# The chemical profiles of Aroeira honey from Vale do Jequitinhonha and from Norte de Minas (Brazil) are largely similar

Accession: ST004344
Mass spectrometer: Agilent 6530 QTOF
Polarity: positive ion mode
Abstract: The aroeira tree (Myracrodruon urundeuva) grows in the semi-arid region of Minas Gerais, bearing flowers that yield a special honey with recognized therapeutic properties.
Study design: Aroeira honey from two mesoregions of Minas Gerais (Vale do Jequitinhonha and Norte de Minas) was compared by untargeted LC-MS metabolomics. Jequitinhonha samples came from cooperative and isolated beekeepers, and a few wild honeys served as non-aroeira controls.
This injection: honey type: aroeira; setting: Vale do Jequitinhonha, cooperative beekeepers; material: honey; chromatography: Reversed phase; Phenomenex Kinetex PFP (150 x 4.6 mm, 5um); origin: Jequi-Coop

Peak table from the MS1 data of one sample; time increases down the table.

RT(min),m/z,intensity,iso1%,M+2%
8.89,225.034,2.6e3,-,-
8.89,105.040,2.0e3,-,-
8.89,441.298,1.3e3,-,-
8.89,115.054,1.3e3,-,-
8.89,143.072,2.0e3,-,-
8.89,207.032,1.7e3,-,-
8.90,195.092,2.5e3,-,-
8.90,327.135,1.1e3,-,-
8.91,425.143,2.2e3,35,-
8.91,305.148,2.0e3,-,-
8.91,175.123,1.5e3,-,-
8.91,329.113,1.2e3,-,-
8.91,217.105,1.1e3,-,-
8.91,360.109,1.0e3,-,-
8.92,513.156,1.3e3,-,-
8.92,347.081,1.2e3,-,-
8.93,267.121,2.7e3,-,-
8.93,131.070,1.1e3,-,-
8.94,293.102,2.5e3,-,-
8.94,266.139,1.8e3,-,-
8.94,116.072,1.6e3,-,-
8.94,220.133,1.5e3,-,-
8.94,257.093,1.3e3,-,-
8.94,152.904,1.3e3,-,-
8.94,281.100,1.2e3,-,-
8.95,105.070,2.1e3,-,-
8.95,123.082,1.6e3,-,-
8.95,261.128,1.6e3,-,-
8.95,337.092,1.3e3,-,-
8.95,299.103,4.3e3,21,-
8.95,151.075,3.2e3,-,-
8.95,327.201,3.0e3,30,-
8.95,345.151,2.1e3,-,-
8.95,225.148,2.1e3,-,-
8.95,450.246,1.4e3,-,-
8.95,161.058,1.2e3,-,-
8.95,167.066,1.1e3,-,-
8.96,133.065,2.7e3,-,-
8.96,118.065,2.6e3,-,-
8.97,287.110,3.2e3,-,-
8.97,264.124,2.7e3,-,-
8.97,118.917,2.6e3,-,-
8.97,117.057,2.0e3,-,-
8.97,128.048,1.6e3,-,-
8.97,332.147,1.5e3,-,-
8.98,351.135,1.9e3,33,-
8.98,409.151,1.4e3,-,-
8.98,351.099,1.3e3,-,-
8.98,328.155,1.2e3,-,-
8.98,104.049,1.2e3,-,-
8.99,135.117,3.9e3,-,-
8.99,108.080,1.9e3,-,-
8.99,480.256,1.1e3,-,-
9.00,257.126,1.7e3,-,-
9.00,409.159,1.4e3,-,-
9.00,336.108,1.2e3,-,-
9.00,435.237,1.1e3,-,-
9.00,451.214,1.1e3,-,-
9.00,209.086,1.1e3,-,-
9.00,153.128,3.6e3,-,-
9.00,218.117,3.6e3,-,-
9.00,195.156,2.2e3,-,-
9.00,303.107,1.9e3,-,-
9.01,239.126,3.0e3,-,-
9.01,151.112,1.1e3,-,-
9.02,221.116,1.9e3,-,-
9.03,209.115,3.7e3,-,-
9.03,225.109,2.8e3,20,-
9.04,245.135,2.5e3,-,-
9.05,363.162,3.5e3,-,-
9.05,266.139,2.5e3,-,-
9.05,220.134,1.6e3,-,-
9.05,149.061,1.6e3,-,-
9.05,217.104,1.2e3,-,-
9.05,161.096,1.1e3,-,-
9.05,285.161,2.9e3,-,-
9.05,123.099,1.9e3,-,-
9.05,179.070,1.5e3,-,-
9.05,399.124,1.1e3,-,-
9.06,167.033,1.2e3,-,-
9.08,383.123,1.4e3,-,-
9.09,276.159,2.9e3,-,-
9.09,195.093,2.5e3,-,-
9.10,381.144,2.9e3,-,-
9.10,275.147,2.7e3,-,-
9.10,305.148,2.2e3,-,-
9.10,149.096,1.5e3,-,-
9.10,138.964,1.0e3,-,-
9.11,359.131,3.9e3,-,-
9.11,267.119,3.0e3,-,-
9.11,167.108,1.5e3,-,-
9.11,173.107,1.3e3,-,-
9.11,249.112,1.1e3,-,-
9.11,167.105,1.4e3,-,-
9.11,407.181,1.1e3,-,-
9.12,344.134,4.1e3,-,-
9.12,365.120,2.9e3,-,-
9.12,366.119,2.8e3,-,-
9.12,357.117,2.7e3,-,-
9.12,343.133,1.7e3,-,-
9.12,265.024,1.6e3,-,-
9.12,111.043,1.2e3,-,-
9.14,107.073,3.4e3,-,-
9.14,455.153,2.9e3,-,-
9.14,345.146,2.0e3,-,-
9.14,403.157,1.4e3,-,-
9.14,133.101,1.3e3,-,-
9.14,161.061,1.2e3,-,-
9.15,309.125,1.8e3,-,-
9.15,223.095,1.6e3,-,-
9.15,261.129,1.5e3,-,-
9.15,379.151,1.3e3,-,-
9.15,310.129,1.1e3,-,-
9.16,176.986,2.4e3,-,-
9.16,244.942,1.9e3,-,-
9.16,377.142,1.8e3,-,-
9.16,313.119,1.5e3,-,-
9.16,297.240,1.4e3,-,-
9.16,307.077,1.3e3,-,-
9.16,126.967,1.2e3,-,-
9.16,248.097,1.4e3,-,-
9.16,126.949,1.2e3,-,-
9.17,121.029,2.9e3,-,-
9.17,279.045,2.6e3,-,-
9.17,449.196,2.5e3,-,-
9.17,553.268,2.3e3,-,-
9.17,241.944,2.1e3,-,-
9.17,143.001,2.0e3,-,-
9.17,191.072,1.8e3,-,-
9.17,537.292,1.6e3,-,-
9.17,349.148,1.4e3,-,-
9.17,245.022,1.1e3,-,-
9.17,287.138,1.0e3,-,-
9.18,247.095,4.3e3,-,-
9.18,321.095,4.1e3,-,-
9.18,387.169,3.2e3,29,-
9.18,109.101,3.1e3,-,-
9.18,446.267,2.9e3,-,-
9.18,383.298,2.6e3,-,-
9.18,105.070,2.3e3,-,-
9.18,111.081,2.2e3,-,-
9.18,393.123,2.2e3,-,-
9.18,253.052,1.9e3,-,-
9.18,415.236,1.8e3,-,-
9.18,597.294,1.6e3,-,-
9.18,111.011,1.3e3,-,-
9.18,533.263,1.2e3,-,-
9.18,223.061,1.2e3,-,-
9.19,467.188,4.7e3,37,49
9.19,325.073,4.3e3,-,-
9.19,321.030,3.9e3,-,-
9.19,255.091,3.4e3,-,-
9.19,455.209,3.0e3,-,-
9.19,323.029,3.0e3,-,-
9.19,239.111,2.9e3,-,-
9.19,199.117,2.8e3,-,-
9.19,249.092,2.6e3,-,-
9.19,172.101,2.5e3,-,-
9.19,478.232,2.2e3,-,-
9.19,541.221,2.1e3,-,-
9.19,263.129,1.7e3,-,-
9.19,191.077,1.7e3,-,-
9.19,281.047,1.7e3,-,-
9.19,221.102,1.7e3,-,-
9.19,119.086,1.6e3,-,-
9.19,186.148,1.5e3,-,-
9.19,231.080,1.5e3,-,-
9.19,309.092,1.5e3,-,-
9.19,509.173,1.4e3,-,-
9.19,267.062,1.3e3,-,-
9.19,447.265,1.2e3,-,-
9.19,290.095,1.2e3,-,-
9.19,108.995,1.2e3,-,-
9.19,323.109,1.1e3,-,-
9.19,465.179,1.0e3,-,-
9.20,369.152,4.6e3,26,-
9.20,271.068,3.0e3,-,-
9.20,181.106,2.6e3,32,-
9.20,243.024,2.5e3,-,-
9.20,261.037,2.3e3,-,-
9.20,399.259,1.6e3,-,-
9.20,463.176,1.3e3,-,-
9.20,563.111,1.3e3,-,-
9.20,243.116,1.2e3,-,-
9.20,241.106,1.0e3,-,-
9.21,371.179,1.8e3,-,-
9.21,267.066,1.7e3,-,-
9.21,305.155,1.3e3,-,-
9.21,237.081,1.2e3,-,-
9.22,308.132,2.7e3,-,-
9.22,211.086,2.3e3,-,-
9.22,331.129,1.5e3,-,-
9.22,123.116,1.4e3,-,-
9.22,201.123,1.2e3,-,-
9.22,261.126,1.8e3,-,-
9.22,245.136,1.2e3,-,-
9.22,141.036,1.1e3,-,-
9.23,257.099,2.4e3,-,-
9.23,147.054,2.4e3,-,-
9.23,318.108,2.2e3,-,-
9.23,144.080,1.2e3,-,-
9.23,411.198,1.2e3,-,-
9.23,136.114,1.1e3,-,-
9.23,124.038,1.0e3,-,-
9.24,463.169,1.7e3,-,-
9.24,211.089,1.3e3,-,-
9.24,134.892,1.3e3,-,-
9.25,118.919,3.3e3,-,-
9.25,345.149,2.5e3,25,-
9.25,258.149,2.2e3,-,-
9.25,123.099,2.1e3,-,-
9.25,108.082,1.6e3,-,-
9.25,362.196,1.6e3,-,-
9.25,349.099,1.4e3,-,-
9.26,228.103,1.6e3,-,-
9.26,347.083,1.5e3,-,-
9.26,349.137,1.4e3,-,-
9.26,149.095,1.4e3,-,-
9.26,121.100,1.2e3,-,-
9.27,276.159,2.0e3,-,-
9.27,228.101,1.4e3,-,-
9.27,161.059,1.4e3,-,-
9.27,261.055,1.2e3,-,-
9.27,513.160,1.1e3,-,-
9.27,411.163,2.7e3,34,-
9.27,287.106,1.6e3,-,-
9.27,207.092,1.3e3,-,-
9.27,174.055,1.0e3,-,-
9.28,289.163,2.6e3,-,-
9.28,319.173,2.5e3,-,-
9.28,336.108,2.3e3,-,-
9.28,267.112,1.8e3,-,-
9.28,353.306,1.1e3,-,-
9.29,169.076,3.1e3,-,-
9.29,245.079,1.3e3,-,-
9.29,193.142,1.3e3,-,-
9.29,335.105,1.1e3,-,-
9.30,121.063,3.0e3,-,-
9.31,334.107,2.5e3,-,-
9.32,441.801,1.6e3,-,-
9.32,216.981,1.1e3,-,-
9.32,171.094,1.2e3,-,-
9.33,217.100,2.1e3,-,-
9.33,223.132,1.5e3,-,-
9.34,188.071,2.4e3,-,-
9.34,439.159,2.0e3,-,-
9.34,329.171,1.7e3,-,-
9.34,264.126,1.2e3,-,-
9.35,251.017,2.6e3,-,-
9.35,204.012,2.1e3,-,-
9.35,244.047,1.9e3,-,-
9.35,315.155,1.6e3,-,-
9.35,337.091,1.6e3,-,-
9.35,147.983,1.6e3,-,-
9.35,177.996,1.4e3,-,-
9.35,216.125,1.3e3,-,-
9.35,257.132,1.3e3,-,-
9.35,387.162,1.3e3,-,-
9.35,367.072,1.1e3,-,-
9.35,324.106,1.1e3,-,-
9.35,275.138,1.1e3,-,-
9.36,399.040,4.1e3,-,-
9.36,249.024,2.9e3,-,-
9.36,153.028,2.4e3,-,-
9.36,421.021,2.4e3,-,-
9.36,403.157,2.1e3,33,-
9.36,316.974,1.9e3,-,-
9.36,427.037,1.9e3,-,-
9.36,347.084,1.6e3,-,-
9.36,175.007,1.5e3,-,-
9.36,303.096,1.4e3,-,-
9.36,483.149,1.3e3,-,-
9.36,441.297,1.3e3,-,-
9.36,383.064,1.3e3,-,-
9.36,276.956,1.2e3,-,-
9.37,191.002,4.8e3,-,-
9.37,425.160,3.9e3,-,-
9.37,547.200,3.6e3,38,24
9.37,379.100,3.4e3,22,-
9.37,365.118,3.0e3,28,-
9.37,286.201,2.8e3,-,-
9.37,385.051,2.1e3,-,-
9.37,275.995,1.9e3,-,-
9.37,399.128,1.6e3,-,-
9.37,395.075,1.5e3,-,-
9.37,207.031,1.4e3,-,-
9.37,163.978,1.3e3,-,-
9.37,397.093,1.2e3,-,-
9.37,299.107,1.1e3,-,-
9.38,265.003,4.6e3,-,-
9.38,123.044,1.6e3,-,-
9.38,172.060,1.3e3,-,-
9.38,141.036,1.2e3,-,-
9.38,309.122,1.1e3,-,-
9.38,373.183,2.7e3,-,-
9.38,371.167,2.1e3,33,-
9.38,463.171,2.1e3,-,-
9.38,207.136,1.5e3,-,-
9.38,450.232,1.3e3,-,-
9.38,317.114,1.2e3,-,-
9.38,151.075,1.1e3,-,-
9.38,358.154,1.0e3,-,-
9.39,317.157,1.7e3,-,-
9.39,109.028,1.3e3,-,-
9.39,375.164,1.3e3,41,-
9.39,304.192,1.2e3,-,-
9.39,123.116,1.1e3,-,-
9.40,157.086,1.4e3,-,-
9.40,513.156,1.1e3,-,-
9.41,343.133,2.4e3,-,-
9.41,388.253,1.9e3,-,-
9.41,305.157,1.1e3,-,-
9.41,158.097,1.1e3,-,-
9.42,371.225,2.4e3,-,-
9.42,129.102,1.7e3,-,-
9.42,149.060,1.5e3,-,-
9.42,441.807,1.2e3,-,-
9.42,124.040,1.0e3,-,-
9.43,139.075,1.9e3,-,-
9.43,125.096,1.6e3,-,-
9.43,201.123,1.2e3,-,-
9.43,150.110,1.1e3,-,-
9.43,223.133,1.9e3,-,-
9.43,265.020,1.2e3,-,-
9.43,259.107,1.1e3,-,-
9.43,382.149,1.1e3,-,-
9.44,263.125,4.7e3,-,-
9.44,241.943,1.8e3,-,-
9.44,270.086,1.1e3,-,-
9.44,217.107,1.0e3,-,-
9.45,176.070,2.7e3,-,-
9.45,290.103,1.3e3,-,-
9.45,207.034,1.1e3,-,-
9.46,267.064,1.5e3,-,-
9.46,297.240,1.3e3,-,-
9.46,192.103,1.2e3,-,-
9.46,167.068,1.1e3,-,-
9.47,303.137,2.7e3,-,-
9.47,315.148,1.4e3,-,-
9.47,166.088,1.0e3,-,-
9.48,185.107,2.9e3,-,-
9.48,425.174,2.8e3,-,-
9.48,133.101,1.2e3,-,-
9.48,305.154,1.2e3,-,-
9.48,223.064,1.1e3,-,-
9.49,407.187,3.0e3,-,-
9.49,345.153,1.9e3,-,-
9.49,170.996,1.4e3,-,-
9.50,158.060,2.4e3,-,-
9.50,242.153,1.7e3,-,-
9.50,267.120,1.3e3,-,-
9.50,152.984,1.2e3,-,-
9.50,134.943,1.1e3,-,-
9.51,411.158,1.5e3,-,-
9.51,261.130,1.2e3,-,-
9.51,329.174,1.1e3,-,-
9.52,131.929,3.8e3,-,-
9.52,188.071,3.7e3,-,-
9.53,245.133,1.6e3,25,-
9.54,128.070,2.8e3,-,-
9.54,274.117,2.1e3,-,-
9.54,476.183,1.1e3,-,-
9.54,337.089,3.7e3,-,-
9.54,118.919,3.0e3,-,-
9.54,307.080,1.3e3,-,-
9.54,322.099,1.1e3,-,-
9.55,152.071,2.7e3,-,-
9.55,127.074,1.3e3,-,-
9.55,261.127,1.3e3,-,-
9.56,109.065,3.4e3,-,-
9.56,381.127,3.2e3,-,-
9.56,347.126,2.9e3,-,-
9.56,285.118,1.3e3,-,-
9.57,321.094,4.3e3,-,-
9.57,120.045,2.1e3,-,-
9.57,122.067,1.8e3,-,-
9.57,179.069,1.5e3,-,-
9.57,105.034,1.4e3,-,-
9.58,473.193,2.1e3,-,-
9.58,389.177,1.9e3,29,-
9.58,388.212,1.6e3,-,-
9.58,279.119,1.4e3,-,-
9.58,172.041,1.2e3,-,-
9.58,421.168,1.1e3,-,-
9.58,218.116,1.0e3,-,-
9.59,273.126,1.7e3,-,-
9.59,216.979,1.1e3,-,-
9.59,201.123,1.1e3,-,-
9.59,159.091,2.0e3,-,-
9.59,195.089,1.4e3,-,-
9.59,116.050,1.3e3,-,-
9.59,441.804,1.3e3,-,-
9.59,239.082,1.1e3,-,-
9.60,200.106,1.1e3,-,-
9.60,192.137,1.1e3,-,-
9.61,303.135,2.2e3,-,-
9.61,394.139,1.7e3,-,-
9.61,118.065,1.5e3,-,-
9.61,304.190,1.3e3,-,-
9.61,143.068,1.3e3,-,-
